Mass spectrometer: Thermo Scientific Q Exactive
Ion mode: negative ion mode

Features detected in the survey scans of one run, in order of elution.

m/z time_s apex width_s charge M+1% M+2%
127.040 172 1.9e5 15 - - -
445.317 172 1.8e5 6 - - -
926.471 172 1.8e5 4 - - -
131.071 172 1.6e5 9 - - -
209.118 172 1.5e5 8 - - -
213.077 172 1.4e5 7 - - -
163.040 172 1.1e5 2 - - -
313.238 173 7.8e5 5 1 22 -
490.263 173 6.3e5 7 1 28 -
448.216 173 4.1e5 6 - - -
76.970 173 4.0e5 29 - - -
166.040 173 3.9e5 5 - - -
264.073 173 2.6e5 7 - - -
185.082 173 2.3e5 10 - - -
923.504 173 2.3e5 5 - - -
255.009 173 2.1e5 4 - - -
180.842 173 1.9e5 8 - - -
390.544 173 1.7e5 2 - - -
512.646 173 1.6e5 2 - - -
154.014 173 1.5e5 10 - - -
271.155 173 1.4e5 11 - - -
385.178 173 1.3e5 4 - - -
466.263 173 1.3e5 6 - - -
270.207 173 1.2e5 4 - - -
149.009 173 5.0e5 5 - - -
464.247 173 4.0e5 7 1 32 -
130.944 173 2.3e5 10 - - -
241.108 173 2.2e5 11 - - -
361.223 173 1.9e5 7 - - -
215.092 173 1.8e5 10 - - -
203.092 173 1.7e5 6 - - -
340.185 173 1.3e5 4 - - -
446.202 173 6.6e5 6 1 26 -
157.050 173 2.5e5 8 - - -
226.061 173 2.2e5 4 - - -
211.097 173 2.0e5 6 - - -
187.097 173 2.0e5 8 - - -
461.220 173 1.9e5 6 - - -
702.280 173 1.4e5 3 - - -
682.380 173 1.3e5 4 - - -
267.160 173 1.2e5 10 - - -
96.977 173 1.2e5 6 - - -
140.919 174 2.4e5 8 - - -
281.139 174 2.0e5 8 - - -
431.338 174 1.5e5 5 - - -
463.234 174 1.5e5 7 - - -
503.338 174 1.5e5 6 - - -
461.249 174 7.9e5 5 2 50 -
704.295 174 3.7e5 4 1 46 -
405.286 174 3.1e5 5 - - -
113.061 174 2.4e5 7 - - -
86.025 174 2.1e5 19 - - -
112.985 174 1.3e5 7 - - -
491.358 174 7.6e5 4 1 30 -
513.921 174 5.6e5 2 1 28 -
574.268 174 5.2e5 5 1 36 -
333.207 174 5.1e5 5 1 22 -
389.052 174 4.6e5 2 1 21 -
100.004 174 4.3e5 7 - - -
142.917 174 2.7e5 8 - - -
185.118 174 2.7e5 7 - - -
461.311 174 2.1e5 3 - - -
169.087 174 2.0e5 11 - - -
512.638 174 1.9e5 3 - - -
213.113 174 1.4e5 6 - - -
108.021 174 1.2e5 8 - - -
141.055 174 1.1e5 6 - - -
379.249 174 1.1e5 3 - - -
270.618 175 8.0e5 5 2 44 -
514.656 175 7.8e5 4 1 29 -
351.218 175 4.4e5 8 - - -
317.176 175 3.0e5 5 - - -
681.376 175 2.5e5 6 - - -
462.196 175 2.2e5 6 - - -
157.087 175 1.8e5 28 - - -
347.207 175 1.8e5 6 - - -
171.066 175 1.7e5 9 - - -
357.192 175 1.5e5 7 - - -
140.035 175 1.4e5 6 - - -
171.102 175 8.0e5 7 1 13 -
241.039 175 5.1e5 4 - - -
183.102 175 1.9e5 6 - - -
287.150 175 1.4e5 8 - - -
201.077 175 1.4e5 13 - - -
169.050 175 1.3e5 9 - - -
479.373 175 3.4e5 4 1 41 -
297.170 175 2.7e5 11 - - -
127.076 175 1.7e5 9 - - -
199.097 175 1.7e5 10 - - -
229.144 175 1.6e5 8 - - -
97.066 175 1.5e5 5 - - -
467.337 175 1.4e5 4 - - -
173.118 175 1.3e5 6 - - -
239.092 175 1.2e5 7 - - -
401.160 175 1.1e5 4 - - -
513.902 176 5.0e5 4 1 31 -
272.127 176 3.4e5 5 2 26 -
535.197 176 1.7e5 5 - - -
83.025 176 1.6e5 9 - - -
544.257 176 1.5e5 4 - - -
511.889 176 1.3e5 3 - - -
325.166 176 1.3e5 5 - - -
503.706 176 1.1e5 3 - - -
260.104 176 6.1e5 5 - - -
135.045 176 3.8e5 12 - - -
311.223 176 2.3e5 5 - - -
209.045 176 4.6e5 4 - - -
206.082 176 3.5e5 5 - - -
391.197 176 3.1e5 5 - - -
338.120 176 1.9e5 5 - - -
434.200 176 1.8e5 6 - - -
357.061 176 1.6e5 4 - - -
478.188 176 1.5e5 3 - - -
440.247 176 1.2e5 5 - - -
885.548 176 1.1e5 3 - - -
147.066 176 5.0e5 9 - - -
438.231 176 3.9e5 7 1 25 -
96.960 176 3.8e5 1 - - -
333.192 176 1.8e5 8 - - -
461.181 176 1.6e5 3 - - -
549.212 176 1.4e5 6 - - -
319.191 176 1.1e5 3 - - -
299.026 177 5.9e5 4 - - -
136.891 177 4.8e5 2 - - -
166.062 177 2.1e5 6 - - -
194.057 177 2.0e5 5 - - -
135.894 177 1.6e5 18 - - -
355.176 177 1.4e5 6 - - -
101.061 177 5.7e5 116 - - -
436.216 177 3.3e5 5 - - -
146.024 177 3.1e5 6 - - -
277.015 177 2.3e5 2 - - -
365.014 177 2.1e5 2 - - -
389.531 177 1.6e5 1 - - -
345.164 177 1.5e5 3 - - -
300.026 177 1.4e5 3 - - -
303.137 177 1.2e5 7 - - -
414.232 177 1.2e5 4 - - -
353.014 177 4.6e5 3 - - -
514.648 177 2.3e5 2 - - -
99.045 177 1.8e5 13 - - -
319.027 177 1.3e5 6 - - -
408.185 178 5.5e5 5 1 30 -
337.215 178 2.7e5 2 - - -
160.043 178 2.0e5 5 - - -
159.066 178 1.5e5 8 - - -
267.114 178 1.3e5 4 - - -
449.173 178 7.4e5 3 1 35 29
412.216 178 7.0e5 5 1 27 -
355.010 178 2.7e5 3 - - -
331.142 178 2.7e5 3 - - -
400.180 178 2.2e5 4 - - -
283.191 178 1.7e5 4 - - -
309.207 178 1.6e5 4 - - -
228.044 178 1.5e5 5 - - -
503.132 178 1.4e5 3 - - -
409.272 178 1.3e5 2 - - -
339.145 178 1.3e5 4 - - -
377.173 178 1.2e5 3 - - -
571.288 178 4.4e5 5 - - -
345.087 178 3.7e5 4 - - -
367.213 178 3.5e5 6 - - -
389.257 178 3.4e5 2 - - -
568.362 178 3.3e5 5 - - -
384.185 178 3.1e5 4 - - -
401.231 178 2.8e5 2 - - -
504.242 178 2.5e5 5 - - -
341.137 178 1.7e5 4 - - -
480.242 178 1.7e5 4 - - -
295.155 178 1.6e5 12 - - -
343.176 178 1.6e5 4 - - -
467.314 178 1.5e5 2 - - -
162.023 178 1.3e5 7 - - -
403.189 178 1.3e5 4 - - -
403.234 178 1.3e5 5 - - -
301.121 178 1.1e5 2 - - -
581.365 179 5.9e5 4 - - -
257.176 179 5.8e5 4 1 19 -
451.214 179 4.5e5 3 - - -
409.236 179 2.6e5 6 - - -
369.228 179 2.2e5 4 - - -
540.330 179 2.2e5 4 - - -
273.171 179 2.0e5 4 - - -
278.153 179 1.8e5 2 - - -
241.030 179 1.8e5 3 - - -
511.704 179 1.8e5 4 2 60 -
525.159 179 1.7e5 6 - - -
243.046 179 1.7e5 3 - - -
353.233 179 1.7e5 12 - - -
482.258 179 1.6e5 4 - - -
240.124 179 1.5e5 4 - - -
305.175 179 1.5e5 6 - - -
245.139 179 1.5e5 5 - - -
515.680 179 1.4e5 4 - - -
460.270 179 1.4e5 5 - - -
360.239 179 1.3e5 4 - - -
588.331 179 1.3e5 5 - - -
620.336 179 5.7e5 5 1 41 -
628.362 179 4.9e5 5 1 37 -
315.145 179 3.6e5 5 - - -
